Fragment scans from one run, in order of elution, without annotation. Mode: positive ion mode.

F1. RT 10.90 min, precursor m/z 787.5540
<pre>
87.0446 / 287,
99.0792 / 291,
117.0933 / 120,
337.1131 / 166,
412.3057 / 122,
445.2320 / 220,
447.3054 / 169,
505.3403 / 174,
579.3759 / 127,
707.4810 / 122,
707.9847 / 127,
723.4919 / 122,
725.4999 / 252,
726.1666 / 238,
744.1696 / 125,
762.5059 / 162,
781.5354 / 198,
783.5225 / 260,
783.8619 / 372,
784.2086 / 213,
784.5754 / 157,
785.0519 / 169,
785.5164 / 999,
785.8881 / 122,
786.0170 / 852,
787.5564 / 737
</pre>

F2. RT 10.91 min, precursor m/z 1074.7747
<pre>
81.0306 / 92,
87.0432 / 163,
117.0884 / 98,
175.1353 / 98,
255.1576 / 70,
389.2479 / 74,
447.2885 / 125,
563.3770 / 158,
621.4218 / 95,
622.4187 / 98,
679.4639 / 215,
680.4717 / 87,
737.4846 / 85,
737.5093 / 106,
738.5143 / 76,
795.5383 / 183,
853.5927 / 243,
854.5984 / 114,
909.6084 / 72,
911.6328 / 303,
912.6159 / 69,
969.6620 / 120,
1027.7109 / 131,
1027.7520 / 135,
1028.7069 / 87,
1071.7977 / 72,
1072.3474 / 69,
1073.2349 / 76,
1074.7798 / 999
</pre>

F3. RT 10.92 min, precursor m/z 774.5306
<pre>
87.0443 / 46,
90.9756 / 50,
115.0732 / 56,
175.1349 / 56,
226.9520 / 46,
264.1764 / 46,
267.1964 / 44,
282.1831 / 50,
314.6755 / 47,
409.2686 / 50,
419.2573 / 55,
423.7798 / 55,
447.2960 / 52,
501.3991 / 47,
533.3295 / 45,
563.3719 / 46,
670.7957 / 46,
679.4518 / 55,
725.1516 / 51,
725.4996 / 314,
725.8265 / 418,
726.1718 / 195,
726.4987 / 98,
726.8546 / 55,
770.5256 / 85,
770.8737 / 56,
771.0367 / 57,
771.5595 / 76,
772.5356 / 174,
772.8861 / 236,
774.5325 / 999
</pre>

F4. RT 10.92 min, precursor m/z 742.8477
<pre>
87.0440 / 188,
99.0799 / 34,
117.0901 / 55,
175.1333 / 54,
229.1424 / 40,
248.1663 / 29,
337.1060 / 57,
438.7910 / 39,
487.3207 / 39,
723.4697 / 31,
725.4995 / 224,
725.8418 / 131,
726.1641 / 61,
739.5330 / 82,
740.1049 / 56,
740.1772 / 842,
740.3292 / 31,
740.5101 / 854,
740.6443 / 32,
740.7546 / 38,
740.8442 / 999,
741.1784 / 395,
741.3452 / 31,
742.8522 / 142
</pre>

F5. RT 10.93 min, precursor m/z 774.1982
<pre>
115.0840 / 34,
117.0919 / 40,
205.1463 / 39,
206.1410 / 34,
226.9563 / 97,
277.1936 / 36,
301.1915 / 40,
336.9223 / 37,
337.1167 / 83,
424.2722 / 35,
447.2962 / 69,
540.3463 / 34,
680.4799 / 35,
725.5002 / 338,
725.8312 / 320,
726.1710 / 216,
726.5030 / 55,
726.8284 / 34,
767.2208 / 34,
769.8622 / 35,
770.5234 / 73,
770.6862 / 34,
771.0111 / 57,
771.5173 / 37,
771.5696 / 40,
772.0250 / 76,
772.5371 / 180,
774.1978 / 999
</pre>

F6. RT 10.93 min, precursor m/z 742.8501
<pre>
81.0320 / 64,
87.0446 / 165,
101.0980 / 37,
117.0920 / 40,
287.1917 / 42,
337.1064 / 45,
619.4103 / 56,
725.5028 / 245,
725.7815 / 38,
725.8332 / 338,
726.1611 / 89,
739.5323 / 56,
740.0648 / 34,
740.1743 / 780,
740.2524 / 48,
740.3986 / 39,
740.5124 / 999,
740.7322 / 64,
740.8439 / 746,
740.9478 / 38,
741.1768 / 323,
741.2491 / 46,
742.8510 / 149
</pre>

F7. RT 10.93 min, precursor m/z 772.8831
<pre>
90.9761 / 184,
175.1308 / 155,
243.1559 / 159,
256.8401 / 177,
287.1891 / 151,
301.2072 / 147,
316.2224 / 188,
331.2016 / 173,
337.1084 / 324,
374.2515 / 147,
388.2559 / 192,
604.9036 / 147,
675.3414 / 151,
709.4753 / 162,
711.4904 / 170,
725.4936 / 693,
725.8309 / 999,
726.1631 / 734,
726.5090 / 660,
726.8464 / 358,
745.5010 / 188,
754.4588 / 151,
766.8991 / 147,
768.8662 / 339,
769.1922 / 992,
769.5159 / 531,
769.8604 / 896,
770.2084 / 217,
770.5103 / 170,
770.8820 / 195,
771.0064 / 206,
772.8828 / 531
</pre>

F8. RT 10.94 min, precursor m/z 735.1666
<pre>
81.0317 / 154,
87.0460 / 168,
99.0786 / 256,
117.0903 / 249,
157.1257 / 275,
206.1411 / 149,
235.1599 / 135,
244.1736 / 142,
247.8258 / 133,
320.8865 / 149,
371.2399 / 144,
409.2722 / 137,
438.2928 / 196,
447.2906 / 182,
505.3293 / 130,
563.3726 / 177,
564.3943 / 175,
621.4216 / 211,
665.4428 / 130,
731.4883 / 272,
731.5369 / 125,
731.8441 / 246,
732.5236 / 130,
733.5075 / 554,
733.5645 / 125,
735.1670 / 999
</pre>

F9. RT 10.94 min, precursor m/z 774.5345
<pre>
99.0796 / 60,
117.0966 / 36,
157.1209 / 47,
175.1357 / 33,
184.8970 / 31,
226.9529 / 81,
233.1804 / 38,
267.1784 / 41,
273.1878 / 40,
313.2027 / 34,
337.1176 / 54,
339.8975 / 43,
430.9060 / 34,
435.7873 / 30,
447.2942 / 47,
460.3006 / 44,
460.8038 / 32,
505.3390 / 33,
563.3958 / 38,
725.5102 / 117,
725.8378 / 289,
726.1705 / 188,
726.5150 / 82,
731.3600 / 29,
770.5110 / 30,
771.0114 / 66,
771.1871 / 32,
771.5128 / 88,
772.0312 / 35,
772.2261 / 43,
772.4869 / 38,
772.5422 / 162,
772.8784 / 234,
774.5341 / 999
</pre>

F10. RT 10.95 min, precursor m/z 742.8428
<pre>
87.0446 / 235,
117.0926 / 101,
175.1314 / 45,
215.1431 / 42,
229.1464 / 102,
233.1751 / 42,
337.1017 / 40,
351.7521 / 34,
496.8337 / 39,
563.3647 / 50,
725.4984 / 409,
725.8345 / 222,
726.1651 / 51,
739.5187 / 43,
740.0597 / 46,
740.1787 / 668,
740.5079 / 999,
740.6907 / 43,
740.8547 / 640,
740.9688 / 47,
741.1807 / 279
</pre>

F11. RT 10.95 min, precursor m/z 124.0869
<pre>
83.0618 / 12,
124.0878 / 999
</pre>

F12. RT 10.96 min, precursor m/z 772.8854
<pre>
117.0895 / 227,
173.1171 / 155,
175.1395 / 288,
186.1241 / 244,
215.1452 / 264,
223.8162 / 161,
226.9515 / 254,
248.1593 / 158,
315.8777 / 209,
331.2144 / 302,
380.2477 / 161,
389.2576 / 199,
438.2906 / 168,
467.7879 / 185,
563.3718 / 144,
598.3944 / 161,
709.4818 / 172,
725.5012 / 694,
725.8335 / 999,
726.1628 / 611,
726.5132 / 172,
726.8422 / 206,
727.1698 / 203,
768.8510 / 467,
769.1838 / 930,
769.5220 / 882,
769.8585 / 340,
770.1808 / 323,
770.4965 / 237
</pre>

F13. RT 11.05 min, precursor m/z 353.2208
<pre>
83.0613 / 29,
124.0876 / 161,
131.0570 / 22,
142.9488 / 20,
144.9961 / 28,
148.0887 / 210,
149.0900 / 28,
151.0986 / 30,
155.0013 / 26,
161.0105 / 24,
164.9281 / 32,
168.8713 / 23,
170.0629 / 29,
171.2009 / 24,
186.9128 / 73,
187.0106 / 29,
189.1119 / 26,
190.9247 / 46,
204.1250 / 22,
204.8854 / 26,
230.1410 / 999,
231.1387 / 159,
234.8716 / 30,
246.8854 / 23,
254.1433 / 88,
270.8929 / 25,
274.8978 / 24,
279.8687 / 24,
286.8773 / 37,
288.8631 / 96,
288.9045 / 23,
295.1636 / 34,
296.8839 / 34,
311.2446 / 38,
335.2250 / 24,
346.8102 / 30
</pre>

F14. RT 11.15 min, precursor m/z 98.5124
<pre>
78.0027 / 45,
86.0051 / 63,
87.0042 / 982,
88.0064 / 107,
90.9482 / 113,
91.9516 / 25,
91.9954 / 39,
92.9512 / 32,
95.0097 / 31,
96.0093 / 999,
96.8584 / 37,
97.0104 / 342
</pre>

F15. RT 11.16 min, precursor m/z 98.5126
<pre>
77.9985 / 56,
87.0039 / 886,
90.9485 / 62,
95.0117 / 56,
96.0094 / 999,
97.0095 / 138
</pre>

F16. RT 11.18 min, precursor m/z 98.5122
<pre>
74.9514 / 56,
78.0012 / 72,
80.9736 / 53,
86.0052 / 38,
87.0043 / 999,
87.0612 / 44,
88.0036 / 76,
90.9259 / 33,
90.9466 / 23,
96.0086 / 609,
97.0093 / 220
</pre>

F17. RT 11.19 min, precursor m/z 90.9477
<pre>
78.0023 / 98,
86.0099 / 65,
87.0044 / 999,
87.1092 / 78,
87.9911 / 176,
88.0054 / 696,
89.0026 / 78,
90.9480 / 157
</pre>

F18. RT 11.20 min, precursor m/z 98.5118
<pre>
78.0014 / 33,
87.0039 / 999,
87.1107 / 30,
88.0061 / 58,
88.8812 / 24,
89.9610 / 23,
90.9477 / 73,
95.9593 / 23,
96.0095 / 850,
97.0111 / 116
</pre>

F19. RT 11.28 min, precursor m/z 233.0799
<pre>
96.9998 / 92,
105.0408 / 155,
106.0396 / 98,
119.9512 / 51,
126.0987 / 77,
133.0983 / 74,
150.9365 / 56,
162.9008 / 86,
168.0065 / 54,
168.9986 / 92,
170.9110 / 164,
172.9510 / 104,
180.9072 / 98,
184.9147 / 56,
185.9317 / 74,
186.9255 / 101,
187.9333 / 74,
188.9277 / 89,
189.9276 / 71,
190.8958 / 65,
191.9317 / 92,
193.9308 / 253,
200.2284 / 98,
209.0679 / 277,
209.9457 / 175,
210.9306 / 229,
211.9444 / 443,
218.0696 / 187,
225.9963 / 65,
230.9043 / 71,
233.0789 / 999
</pre>

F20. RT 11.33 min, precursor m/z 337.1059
<pre>
98.9850 / 39,
123.0501 / 7,
149.0621 / 7,
190.8332 / 9,
232.8643 / 16,
242.8740 / 11,
249.8717 / 7,
250.8815 / 37,
255.0249 / 8,
257.9843 / 9,
260.8740 / 7,
261.1584 / 9,
262.8333 / 8,
267.8789 / 9,
270.8930 / 7,
275.0551 / 9,
275.8773 / 10,
281.8992 / 7,
288.8893 / 11,
289.8493 / 8,
293.8757 / 8,
296.8616 / 16,
300.1248 / 7,
302.3775 / 8,
303.8676 / 7,
310.8587 / 7,
311.0591 / 7,
311.8440 / 11,
311.9028 / 7,
312.8272 / 32,
320.8723 / 8,
326.3581 / 8,
330.8090 / 17,
330.8476 / 104,
335.2115 / 8,
337.1046 / 999
</pre>

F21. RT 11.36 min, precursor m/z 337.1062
<pre>
98.9599 / 9,
98.9852 / 34,
105.0334 / 12,
115.0574 / 7,
162.8938 / 8,
193.9579 / 6,
209.9309 / 6,
232.8715 / 13,
250.8839 / 33,
258.9411 / 7,
272.8888 / 7,
275.8792 / 7,
277.8678 / 6,
281.8393 / 11,
284.2289 / 7,
285.8995 / 20,
286.9008 / 12,
288.8181 / 8,
291.8714 / 7,
295.0541 / 9,
295.8701 / 8,
298.9056 / 14,
306.7587 / 6,
306.8659 / 8,
309.3688 / 7,
311.0627 / 27,
312.8301 / 26,
318.8151 / 8,
318.8666 / 9,
330.7824 / 6,
330.8083 / 7,
330.8485 / 119,
332.8725 / 7,
335.1006 / 8,
335.1612 / 7,
337.1059 / 999
</pre>

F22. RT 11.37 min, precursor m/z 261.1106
<pre>
105.0320 / 77,
121.0877 / 77,
166.9989 / 64,
174.9950 / 69,
175.0389 / 85,
176.9144 / 103,
207.1348 / 42,
207.9097 / 69,
212.9476 / 82,
213.9736 / 48,
224.8898 / 80,
228.0857 / 117,
236.9206 / 61,
238.8990 / 48,
238.9310 / 56,
240.0434 / 72,
249.0541 / 101,
249.9040 / 48,
250.9207 / 80,
252.9616 / 61,
258.9212 / 64,
261.1082 / 999
</pre>

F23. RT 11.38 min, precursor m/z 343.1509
<pre>
105.0349 / 281,
106.0370 / 36,
163.0045 / 22,
163.0755 / 999,
164.0766 / 156,
187.0514 / 22,
220.8638 / 22,
239.9024 / 34,
241.0369 / 21,
242.8440 / 23,
250.8903 / 24,
267.0189 / 23,
275.8996 / 26,
277.8566 / 24,
283.0282 / 31,
285.0313 / 25,
291.0273 / 28,
296.0505 / 22,
298.8929 / 21,
300.8827 / 36,
310.8773 / 26,
313.0688 / 22,
318.8617 / 21,
320.8651 / 34,
322.8842 / 23,
328.8527 / 24,
329.9044 / 22,
340.8875 / 22
</pre>

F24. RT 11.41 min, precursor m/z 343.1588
<pre>
105.0334 / 245,
118.9229 / 24,
163.0378 / 24,
163.0772 / 999,
164.0784 / 185,
195.0198 / 23,
279.8760 / 22,
288.8293 / 24,
313.8788 / 29,
315.8514 / 26,
324.8603 / 21
</pre>

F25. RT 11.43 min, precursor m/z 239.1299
<pre>
87.0593 / 61,
97.9656 / 80,
105.0340 / 539,
106.0368 / 91,
117.0868 / 64,
136.9296 / 66,
149.0107 / 47,
153.9874 / 53,
160.9359 / 144,
161.9893 / 89,
163.0752 / 999,
164.0821 / 44,
170.9115 / 55,
185.9038 / 64,
188.9206 / 94,
193.9284 / 116,
206.9176 / 75,
207.9036 / 100,
210.9411 / 47,
211.9395 / 371,
212.9130 / 66,
213.9390 / 58,
215.0004 / 50,
215.9330 / 55,
216.9200 / 113,
217.9314 / 72,
233.9155 / 47,
233.9472 / 111
</pre>

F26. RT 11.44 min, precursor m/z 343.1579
<pre>
105.0334 / 303,
106.0393 / 26,
159.1155 / 27,
163.0752 / 999,
164.0791 / 194,
164.9469 / 21,
176.0039 / 20,
263.8841 / 22,
267.3355 / 25,
269.8495 / 38,
295.3484 / 24,
301.8808 / 25,
307.3686 / 34,
333.3996 / 27
</pre>

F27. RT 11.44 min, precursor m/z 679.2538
<pre>
105.0352 / 112,
164.0760 / 50,
262.8886 / 43,
337.1043 / 489,
338.0325 / 66,
338.1289 / 53,
365.0987 / 121,
365.1346 / 999,
366.1422 / 117,
367.2667 / 46,
386.7930 / 64,
386.8437 / 55,
389.7585 / 53,
402.7717 / 41,
404.8249 / 48,
451.0404 / 57,
462.3323 / 48,
484.7907 / 43,
494.7888 / 41,
506.7660 / 48,
538.7342 / 48,
542.7871 / 48,
549.2036 / 78,
562.6631 / 46,
577.6193 / 82,
580.7304 / 43,
581.7007 / 50,
602.3308 / 46,
602.5748 / 41,
612.7183 / 41,
620.7559 / 53,
629.6750 / 50,
630.8315 / 48,
643.2974 / 53,
646.7228 / 62,
652.9058 / 87
</pre>

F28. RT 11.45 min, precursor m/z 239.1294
<pre>
91.0510 / 63,
95.9256 / 78,
105.0332 / 296,
113.9422 / 56,
145.9729 / 50,
152.9870 / 61,
163.0490 / 71,
163.0767 / 999,
164.0791 / 128,
165.0783 / 39,
168.9210 / 48,
169.9158 / 37,
170.9156 / 125,
171.9209 / 45,
178.9543 / 87,
179.0043 / 48,
179.0596 / 39,
188.9267 / 149,
189.9201 / 48,
193.9288 / 48,
194.9571 / 54,
195.9175 / 43,
197.0095 / 45,
197.9258 / 56,
201.9173 / 69,
210.9130 / 71,
211.8791 / 41,
211.9368 / 234,
212.9876 / 52,
215.9036 / 50,
215.9310 / 50,
216.9202 / 65,
216.9668 / 63,
229.9474 / 39,
233.9342 / 180,
234.9107 / 35
</pre>

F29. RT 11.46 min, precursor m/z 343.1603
<pre>
77.0385 / 25,
89.0588 / 23,
105.0298 / 190,
106.0343 / 20,
150.9817 / 21,
163.0758 / 999,
164.0777 / 123,
168.9910 / 22,
202.9095 / 35,
203.0315 / 22,
247.0601 / 34,
248.1737 / 20,
254.0133 / 26,
267.0094 / 21,
284.0292 / 24,
300.8826 / 57,
316.7985 / 24,
319.3575 / 26,
320.8803 / 22,
326.8982 / 28
</pre>

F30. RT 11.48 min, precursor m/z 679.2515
<pre>
150.0724 / 69,
212.9807 / 49,
306.8255 / 52,
323.2980 / 86,
337.1063 / 404,
338.1118 / 143,
341.2952 / 52,
363.3142 / 44,
365.1382 / 999,
365.8126 / 44,
366.0905 / 42,
366.1353 / 130,
367.0868 / 79,
367.1364 / 44,
381.7602 / 52,
384.9274 / 54,
402.7852 / 54,
408.8706 / 57,
430.8192 / 59,
484.6730 / 42,
516.7333 / 42,
546.9751 / 66,
565.7893 / 54,
574.7402 / 52,
576.9705 / 57,
585.7315 / 59,
593.6424 / 71,
605.1644 / 57,
614.9922 / 64,
616.5951 / 76,
632.6178 / 66,
640.7576 / 57,
657.6818 / 71,
674.6554 / 39
</pre>

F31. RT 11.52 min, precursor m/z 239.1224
<pre>
77.0419 / 34,
87.0407 / 38,
99.0890 / 60,
105.0338 / 413,
106.9173 / 32,
117.0898 / 57,
143.1095 / 32,
153.8962 / 28,
158.9799 / 29,
160.9366 / 27,
163.0391 / 42,
163.0754 / 999,
163.1068 / 41,
164.0808 / 141,
165.0798 / 28,
170.1137 / 39,
171.0842 / 53,
179.1104 / 34,
180.9142 / 36,
188.8992 / 38,
188.9231 / 157,
190.9339 / 39,
193.9346 / 84,
193.9798 / 46,
204.0481 / 43,
210.9332 / 28,
211.9404 / 78,
214.9294 / 66,
214.9647 / 31,
215.9930 / 39,
216.0138 / 35,
216.9138 / 81,
220.9766 / 29,
229.9101 / 29,
229.9492 / 83,
233.9168 / 36
</pre>

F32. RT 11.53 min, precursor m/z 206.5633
<pre>
83.0595 / 87,
105.0352 / 999,
124.0895 / 75,
143.0894 / 134,
149.0612 / 75,
155.9827 / 72,
165.1167 / 212,
166.0862 / 96,
179.0015 / 72,
182.0001 / 212,
184.9312 / 62,
189.0197 / 81,
195.0475 / 96,
195.1592 / 159,
195.9899 / 128,
201.9315 / 68
</pre>

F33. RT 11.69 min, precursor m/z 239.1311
<pre>
95.0849 / 45,
99.0844 / 50,
105.0337 / 318,
106.0350 / 90,
117.0891 / 45,
123.0458 / 57,
123.0791 / 33,
159.0765 / 33,
160.9401 / 35,
160.9882 / 27,
161.9504 / 52,
163.0768 / 999,
165.1623 / 40,
170.9121 / 38,
173.0936 / 47,
187.9141 / 27,
188.9229 / 85,
189.1190 / 30,
190.9643 / 57,
193.9151 / 47,
210.9407 / 38,
211.9148 / 30,
211.9396 / 152,
216.9269 / 33,
221.1175 / 47,
233.9312 / 32,
239.1315 / 33
</pre>

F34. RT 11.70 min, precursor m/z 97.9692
<pre>
87.0039 / 999,
90.9472 / 370,
96.0107 / 870,
97.9695 / 451
</pre>

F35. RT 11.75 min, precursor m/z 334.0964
<pre>
105.0303 / 42,
149.0592 / 999,
150.0630 / 149,
250.8851 / 20,
268.8912 / 35
</pre>

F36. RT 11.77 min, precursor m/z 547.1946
<pre>
100.9435 / 35,
105.0339 / 68,
115.9616 / 41,
119.0468 / 28,
213.0020 / 35,
233.0732 / 110,
237.2141 / 29,
243.0015 / 23,
288.8239 / 37,
292.9548 / 24,
294.8161 / 29,
331.3142 / 25,
337.1071 / 999,
338.0725 / 24,
338.1079 / 177,
339.8523 / 25,
367.7649 / 35,
369.8220 / 37,
374.7557 / 23,
387.9122 / 29,
399.0770 / 27,
404.8205 / 28,
406.8240 / 35,
412.9064 / 23,
419.0029 / 45,
431.4758 / 35,
433.9908 / 32,
438.2212 / 32,
451.0573 / 31,
454.9274 / 31,
472.4071 / 35,
485.0056 / 31,
509.0005 / 40,
525.9877 / 39,
526.9981 / 28,
537.7208 / 24
</pre>

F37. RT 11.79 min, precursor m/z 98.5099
<pre>
77.0003 / 90,
87.0037 / 999,
88.0049 / 124,
90.9456 / 105,
96.0086 / 740
</pre>

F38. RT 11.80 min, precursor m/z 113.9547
<pre>
83.0601 / 71,
90.9473 / 999,
100.9433 / 94,
108.9601 / 212
</pre>

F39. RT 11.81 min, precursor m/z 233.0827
<pre>
95.0367 / 18,
105.0333 / 76,
159.0635 / 17,
160.9865 / 31,
168.9194 / 22,
170.9159 / 29,
173.1027 / 24,
179.0031 / 18,
188.9178 / 17,
192.9864 / 19,
193.9035 / 13,
193.9364 / 14,
197.0105 / 19,
198.0218 / 14,
201.9253 / 33,
209.0653 / 100,
209.9514 / 16,
211.9425 / 14,
212.0097 / 15,
213.9217 / 16,
215.0161 / 39,
218.0689 / 15,
227.9549 / 13,
233.0790 / 999
</pre>

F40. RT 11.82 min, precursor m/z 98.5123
<pre>
77.9999 / 120,
87.0051 / 711,
96.0100 / 999
</pre>

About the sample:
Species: Homo sapiens
MS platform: maXis
Material: feces
Title: Danone fermentation study
